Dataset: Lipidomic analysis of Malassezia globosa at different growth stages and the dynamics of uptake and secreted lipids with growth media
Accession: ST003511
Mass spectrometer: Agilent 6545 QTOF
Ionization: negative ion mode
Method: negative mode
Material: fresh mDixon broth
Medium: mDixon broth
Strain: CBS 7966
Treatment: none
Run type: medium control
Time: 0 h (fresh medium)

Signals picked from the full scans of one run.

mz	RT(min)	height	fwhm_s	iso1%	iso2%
1056.047	16.29	1.1e3	7	-	-
220.028	16.30	1.1e3	3	-	-
1057.045	16.30	1.6e3	7	60	-
1218.136	16.31	3.3e3	7	113	82
235.023	16.31	1.4e3	2	-	-
1055.048	16.31	1.2e3	8	-	-
557.334	16.31	1.1e3	4	-	-
1063.247	16.32	1.1e3	5	-	-
200.024	16.37	1.1e3	4	-	-
132.013	16.38	2.1e3	6	-	-
247.025	16.39	1.0e3	15	-	-
218.032	16.40	1.4e3	14	-	-
148.008	16.40	1.6e3	2	-	-
247.023	16.40	1.1e3	5	-	-
113.003	16.42	2.1e3	8	-	-
335.013	16.43	1.5e3	7	-	-
145.049	16.44	1.2e3	3	-	-
461.331	16.45	1.3e3	5	-	-
187.004	16.47	2.2e3	9	-	-
529.323	16.48	1.5e3	4	-	-
129.021	16.48	2.3e3	4	-	-
175.874	16.48	1.2e3	8	-	-
746.615	16.49	1.7e3	17	-	-
1009.132	16.49	1.6e3	5	79	71
221.025	16.49	1.1e3	3	-	-
156.014	16.50	1.4e3	14	-	-
490.319	16.50	1.3e3	15	-	-
995.080	16.50	1.3e3	7	87	-
1175.777	16.50	1.3e3	15	-	-
265.149	16.50	1.2e3	9	-	-
231.013	16.50	1.0e3	6	-	-
729.618	16.51	2.0e3	13	-	-
1236.146	16.52	2.6e3	5	-	-
1235.146	16.52	1.9e3	5	-	-
1145.100	16.52	1.6e3	7	-	-
160.009	16.52	1.1e3	10	-	-
1085.131	16.52	2.5e3	7	108	-
1148.097	16.52	2.2e3	4	58	34
1280.101	16.52	1.6e3	23	-	-
1239.143	16.52	1.4e3	5	-	-
443.351	16.52	1.4e3	12	-	-
471.382	16.52	1.3e3	10	-	-
1278.104	16.53	2.1e3	8	-	-
997.079	16.53	1.2e3	7	70	-
1237.146	16.54	2.6e3	5	67	-
1089.127	16.54	1.2e3	7	57	-
246.027	16.55	1.5e3	4	-	-
607.460	16.55	1.1e3	9	-	-
337.207	16.55	1.9e3	8	-	-
1146.099	16.55	1.7e3	7	113	-
128.999	16.56	1.3e3	17	-	-
1177.181	16.56	1.2e3	9	67	41
132.013	16.57	2.0e3	5	-	-
490.317	16.57	1.1e3	6	-	-
949.164	16.57	1.1e3	4	90	-
1161.165	16.58	1.3e3	4	-	-
1263.142	16.59	1.0e3	7	107	-
174.024	16.59	1.4e3	5	-	-
461.329	16.59	1.3e3	5	-	-
517.322	16.60	1.7e3	30	47	-
190.019	16.61	1.9e3	2	-	-
118.996	16.62	1.1e3	7	-	-
128.999	16.63	1.5e3	3	-	-
112.007	16.63	1.4e3	7	-	-
149.005	16.63	1.7e3	9	-	-
726.503	16.64	1.4e3	6	-	-
128.001	16.65	1.2e3	3	-	-
727.502	16.66	3.0e3	5	41	-
657.515	16.66	2.3e3	6	37	-
223.028	16.66	1.7e3	5	-	-
129.004	16.66	1.1e3	4	-	-
132.923	16.67	2.6e3	15	-	-
313.079	16.67	2.6e3	4	29	-
239.060	16.68	2.5e3	5	-	-
165.041	16.68	2.1e3	6	-	-
116.928	16.68	1.7e3	10	-	-
1317.301	16.68	1.2e3	5	88	58
247.025	16.69	1.1e3	9	-	-
1315.300	16.70	1.4e3	4	100	-
461.330	16.70	1.2e3	6	-	-
146.012	16.72	2.2e3	5	-	-
1277.102	16.72	1.6e3	18	-	-
235.023	16.73	1.3e3	24	-	-
471.381	16.74	1.4e3	5	-	-
173.010	16.74	1.2e3	6	-	-
105.017	16.76	1.6e3	2	-	-
1281.101	16.76	1.4e3	15	-	-
559.329	16.77	1.8e3	44	35	33
1026.165	16.77	1.1e3	8	-	-
1027.160	16.77	1.1e3	6	-	-
154.984	16.79	1.3e3	4	-	-
248.024	16.79	2.3e3	2	-	-
1175.180	16.79	2.0e3	5	-	-
1177.180	16.81	2.2e3	6	86	50
996.082	16.82	2.3e3	5	77	-
233.031	16.83	1.0e3	4	-	-
177.018	16.83	1.1e3	2	-	-
246.066	16.84	1.0e3	2	-	-
182.989	16.84	1.8e3	6	-	-
219.029	16.85	1.7e3	1	-	-
1256.297	16.86	1.4e3	5	91	76
1157.297	16.86	1.2e3	5	-	-
1230.284	16.86	2.8e3	5	64	45
1226.286	16.87	2.2e3	4	-	-
1159.298	16.87	1.4e3	4	-	-
128.999	16.87	1.4e3	3	-	-
1255.295	16.88	1.3e3	5	-	-
1158.298	16.88	1.2e3	5	-	-
490.320	16.88	1.1e3	7	-	-
529.324	16.89	1.2e3	3	-	-
335.013	16.91	1.3e3	11	-	-
1197.237	16.91	1.2e3	5	-	-
1036.993	16.91	1.1e3	2	-	-
1198.238	16.93	1.3e3	5	91	71
231.012	16.93	1.3e3	14	-	-
429.285	16.94	1.1e3	10	-	-
262.038	16.98	1.1e3	3	-	-
1057.045	16.98	2.2e3	5	-	-
1055.047	16.98	2.0e3	7	96	-
134.865	17.01	1.5e3	5	-	-
1058.045	17.01	1.2e3	6	-	-
503.322	17.01	1.3e3	8	-	-
247.024	17.02	1.3e3	16	-	-
1098.202	17.04	1.0e3	3	75	-
284.269	17.05	1.3e3	30	-	-
1000.076	17.06	1.1e3	7	-	-
234.027	17.07	1.4e3	4	-	-
1176.181	17.08	3.0e3	7	104	61
1175.179	17.08	2.3e3	12	-	-
176.020	17.12	1.2e3	3	-	-
248.024	17.13	1.5e3	6	-	-
429.304	17.13	2.0e3	45	-	-
174.828	17.13	1.0e3	4	-	-
192.015	17.14	1.1e3	3	-	-
129.021	17.14	2.4e3	4	-	-
461.330	17.14	1.3e3	7	-	-
1222.131	17.14	1.1e3	6	53	-
201.022	17.15	1.5e3	16	-	-
713.623	17.15	2.8e3	6	70	-
207.011	17.15	1.3e3	3	-	-
557.369	17.15	1.2e3	12	-	-
177.001	17.16	1.3e3	18	-	-
1221.134	17.17	1.7e3	10	-	-
235.023	17.17	1.5e3	2	-	-
532.320	17.17	1.3e3	23	-	-
234.026	17.17	1.3e3	13	-	-
104.020	17.18	1.2e3	4	-	-
170.833	17.19	1.4e3	5	-	-
154.984	17.19	1.2e3	2	-	-
118.997	17.20	1.4e3	2	-	-
129.002	17.21	1.2e3	8	-	-
529.320	17.22	1.1e3	3	-	-
249.021	17.23	1.6e3	27	-	-
148.008	17.25	1.6e3	3	-	-
173.010	17.25	1.1e3	6	-	-
458.317	17.27	1.2e3	8	-	-
257.937	17.27	1.1e3	8	-	-
937.112	17.28	1.5e3	12	-	-
175.874	17.28	1.3e3	5	-	-
139.007	17.28	1.8e3	5	-	-
123.902	17.28	1.4e3	5	-	-
461.330	17.29	1.3e3	4	-	-
129.003	17.30	1.2e3	3	-	-
529.324	17.30	1.5e3	13	-	-
1028.163	17.31	2.8e3	15	64	43
490.318	17.32	1.3e3	11	-	-
193.011	17.32	1.3e3	4	-	-
935.113	17.33	1.7e3	11	-	-
504.321	17.33	1.1e3	17	-	-
105.017	17.33	1.4e3	2	-	-
102.005	17.33	1.1e3	5	-	-
936.114	17.37	1.3e3	14	-	-
518.322	17.38	1.2e3	4	-	-
239.060	17.38	1.1e3	7	-	-
176.020	17.38	1.1e3	8	-	-
1217.136	17.39	3.3e3	7	-	-
1221.134	17.39	2.0e3	10	71	42
1146.099	17.39	1.3e3	4	94	-
1055.047	17.40	1.6e3	5	87	101
1220.135	17.40	2.9e3	8	-	-
1279.101	17.40	2.0e3	9	-	-
143.901	17.41	2.8e3	60	-	-
531.318	17.42	3.2e3	235	-	-
128.001	17.45	1.2e3	3	-	-
462.314	17.46	1.4e3	27	-	-
173.009	17.46	1.1e3	5	-	-
128.999	17.47	1.2e3	4	-	-
461.331	17.47	1.2e3	6	-	-
129.003	17.48	1.1e3	2	-	-
1175.180	17.50	2.6e3	5	-	-
1176.180	17.51	3.1e3	5	111	79
154.983	17.51	1.1e3	3	-	-
125.899	17.52	1.1e3	4	-	-
102.005	17.57	1.5e3	2	-	-
128.001	17.57	1.3e3	4	-	-
161.004	17.57	1.1e3	21	-	-
104.997	17.58	2.6e3	7	-	-
193.012	17.58	1.2e3	5	-	-
104.001	17.59	1.6e3	2	-	-
457.318	17.59	1.2e3	8	-	-
313.079	17.60	1.8e3	6	-	-
1390.319	17.61	1.7e3	4	74	-
163.004	17.62	1.3e3	7	-	-
116.026	17.62	1.2e3	4	-	-
1389.319	17.62	1.2e3	5	-	-
165.041	17.63	3.2e3	7	-	-
161.004	17.63	1.2e3	4	-	-
239.060	17.63	2.6e3	5	25	16
247.059	17.64	1.1e3	2	-	-
142.925	17.66	1.4e3	3	-	-
1027.163	17.67	3.2e3	5	56	-
935.113	17.67	1.5e3	6	-	-
461.330	17.67	1.3e3	9	-	-
937.112	17.68	1.2e3	5	59	43
1025.164	17.68	2.8e3	5	95	-
415.321	17.68	1.4e3	14	-	-
247.024	17.69	1.0e3	6	-	-
128.999	17.69	1.3e3	4	-	-
936.115	17.69	1.1e3	6	-	-
1098.203	17.70	1.7e3	5	92	74
1097.203	17.70	1.3e3	5	-	-
232.013	17.71	2.0e3	4	-	-
192.015	17.72	1.0e3	2	-	-
233.009	17.74	2.3e3	6	-	-
187.004	17.74	2.4e3	3	-	-
730.621	17.76	1.2e3	10	-	-
787.075	17.79	1.4e3	7	-	-
218.031	17.79	1.3e3	14	-	-
855.710	17.79	1.3e3	8	-	-
460.334	17.79	1.1e3	9	-	-
340.204	17.80	1.1e3	2	-	-
875.147	17.80	1.7e3	5	87	99
123.902	17.82	1.3e3	3	-	-
112.006	17.82	1.3e3	2	-	-
186.956	17.86	1.5e3	3	-	-
1300.306	17.87	1.5e3	5	-	-
461.331	17.87	1.1e3	9	-	-
1030.160	17.87	1.1e3	5	-	-
1233.311	17.88	1.5e3	3	66	53
935.114	17.88	1.7e3	7	89	78
1232.316	17.88	1.4e3	5	79	71
1231.314	17.88	1.1e3	5	-	-
1097.202	17.90	2.0e3	4	95	102
1100.201	17.91	1.4e3	7	61	49
787.074	17.91	1.3e3	2	67	-
475.309	17.91	1.1e3	22	-	-
452.296	17.92	1.1e3	19	-	-
1274.256	17.93	1.1e3	4	-	-
223.029	17.94	1.7e3	4	-	-
1271.256	17.94	1.5e3	5	115	88
429.286	17.96	1.1e3	8	-	-
191.016	17.96	2.0e3	7	-	-
235.023	17.96	1.4e3	15	-	-
501.323	18.01	1.1e3	15	-	-
458.318	18.01	1.4e3	4	-	-
248.025	18.03	1.8e3	3	-	-
1085.132	18.03	1.2e3	5	-	-
147.009	18.05	2.6e3	5	-	-
503.322	18.05	1.4e3	4	-	-
1162.165	18.05	1.1e3	15	66	-
161.005	18.08	1.2e3	20	-	-
1222.132	18.10	2.0e3	16	-	-
684.549	18.10	1.3e3	7	-	-
102.005	18.10	1.2e3	2	-	-
1056.046	18.12	1.4e3	5	-	-
1223.129	18.12	1.1e3	5	-	-
783.544	18.12	1.4e3	5	70	-
754.536	18.13	3.0e3	4	-	-
1055.047	18.14	1.5e3	5	-	-
145.049	18.15	1.3e3	6	-	-
756.536	18.15	2.3e3	5	-	-
462.314	18.16	1.5e3	51	-	-
218.928	18.16	2.0e3	28	-	-
165.042	18.17	1.5e3	2	-	-
134.894	18.17	1.2e3	6	-	-
969.005	18.17	1.1e3	4	-	-
461.331	18.19	1.3e3	8	-	-
247.061	18.20	1.1e3	5	-	-
490.320	18.20	1.1e3	20	-	-
177.002	18.22	1.2e3	9	-	-
415.322	18.22	1.5e3	36	-	-
176.019	18.22	1.1e3	3	-	-
1011.874	18.25	2.6e3	6	-	-
472.315	18.25	1.4e3	13	-	-
878.144	18.26	1.0e3	9	-	-
105.017	18.27	1.2e3	7	-	-
875.147	18.27	1.6e3	8	-	-
529.327	18.28	1.3e3	5	-	-
1012.878	18.29	1.7e3	6	-	-
876.147	18.29	1.3e3	5	-	-
218.053	18.29	1.1e3	7	-	-
504.322	18.30	1.1e3	6	-	-
418.326	18.31	1.3e3	12	-	-
247.024	18.31	1.1e3	16	-	-
172.830	18.31	1.3e3	2	-	-
461.332	18.32	1.1e3	1	-	-
219.028	18.35	1.3e3	2	-	-
1086.134	18.36	1.1e3	7	86	63
1249.217	18.36	1.3e3	7	-	-
501.307	18.36	1.1e3	10	-	-
157.015	18.39	2.4e3	40	-	-
193.011	18.39	1.2e3	7	-	-
475.308	18.39	1.0e3	10	-	-
190.019	18.39	1.6e3	5	-	-
113.003	18.40	1.7e3	6	-	-
1028.161	18.40	1.6e3	4	-	-
160.010	18.40	1.0e3	4	-	-
935.113	18.40	1.3e3	4	46	62
505.319	18.40	1.2e3	3	-	-
1025.164	18.41	2.4e3	5	-	-
825.630	18.41	1.1e3	15	-	-
1248.216	18.41	1.1e3	7	-	-
666.607	18.41	1.1e3	7	-	-
1026.165	18.42	2.9e3	5	81	-
161.004	18.43	1.1e3	4	-	-
557.369	18.46	1.1e3	14	-	-
1463.340	18.46	1.6e3	3	-	-
501.308	18.47	1.5e3	3	-	-
1057.045	18.47	1.1e3	6	-	-
313.079	18.47	2.0e3	5	-	-
154.984	18.47	1.2e3	3	-	-
165.041	18.48	3.3e3	5	-	-
1464.337	18.48	1.5e3	5	91	78
223.028	18.49	2.1e3	4	-	-
206.014	18.52	1.3e3	2	-	-
174.025	18.52	1.1e3	2	-	-
104.001	18.52	1.5e3	6	-	-
1250.217	18.52	1.2e3	7	55	-
148.008	18.52	1.1e3	7	-	-
142.925	18.54	1.4e3	2	-	-
217.036	18.55	1.1e3	7	-	-
156.014	18.56	1.4e3	6	-	-
1086.131	18.56	1.1e3	6	-	-
1281.100	18.57	1.4e3	18	-	-
246.065	18.57	1.2e3	8	-	-
129.021	18.57	1.8e3	2	-	-
104.997	18.58	2.5e3	52	-	-
1087.129	18.58	1.2e3	3	-	-
875.146	18.58	1.2e3	4	-	-
502.324	18.59	1.1e3	9	-	-
490.320	18.59	1.4e3	10	-	-
460.334	18.59	1.1e3	6	-	-
177.001	18.60	1.1e3	7	-	-
429.304	18.60	1.9e3	25	-	-
529.322	18.60	1.3e3	22	-	-
201.022	18.60	1.2e3	11	-	-
163.003	18.61	1.3e3	5	-	-
249.021	18.61	1.2e3	7	-	-
247.062	18.62	1.3e3	13	-	-
162.007	18.62	1.1e3	7	-	-
1222.133	18.64	2.3e3	9	-	-
234.026	18.64	1.8e3	6	-	-
193.011	18.64	1.1e3	5	-	-
145.049	18.65	1.4e3	11	-	-
247.024	18.65	1.2e3	8	-	-
219.049	18.66	1.8e3	17	-	-
235.023	18.66	1.1e3	15	-	-
187.004	18.67	1.8e3	3	-	-
559.328	18.67	1.6e3	60	-	-
170.833	18.67	1.4e3	17	-	-
461.330	18.68	1.4e3	7	-	-
1223.131	18.70	1.3e3	10	-	-
1161.167	18.71	3.1e3	6	58	-
458.316	18.71	1.2e3	4	-	-
284.269	18.73	1.4e3	10	-	-
755.625	18.74	1.8e3	6	-	-
935.112	18.76	1.1e3	5	-	-
1025.161	18.76	1.1e3	7	75	95
1097.202	18.76	2.0e3	5	103	100
233.009	18.77	2.0e3	9	-	-
543.317	18.77	1.1e3	10	47	-
128.001	18.77	1.1e3	3	-	-
204.997	18.78	1.2e3	6	-	-
232.012	18.79	2.0e3	6	-	-
1374.324	18.80	2.0e3	4	-	-
447.315	18.82	1.2e3	5	-	-
458.318	18.82	1.1e3	53	-	-
326.189	18.82	1.2e3	12	-	-
875.146	18.82	1.1e3	5	65	-
1232.280	18.86	1.2e3	5	98	-
1346.274	18.86	3.2e3	5	57	47
297.048	18.86	1.3e3	5	-	-
223.029	18.87	1.6e3	5	-	-
1345.274	18.88	1.9e3	5	-	-
1234.280	18.88	1.1e3	5	57	-
1027.868	18.89	1.1e3	9	-	-
219.051	18.90	1.1e3	3	-	-
249.022	18.91	1.0e3	19	-	-
248.972	18.91	1.7e3	9	-	-
457.300	18.92	1.4e3	2	-	-
177.001	18.97	1.3e3	5	-	-
297.154	19.00	1.2e3	9	-	-
381.233	19.00	1.1e3	14	-	-
429.304	19.02	1.6e3	29	-	-
148.008	19.02	1.1e3	9	-	-
1057.046	19.03	2.4e3	6	-	-
1055.048	19.06	2.3e3	6	102	-
1058.045	19.06	1.3e3	7	-	-
146.012	19.06	2.0e3	4	-	-
1236.144	19.06	1.3e3	3	85	-
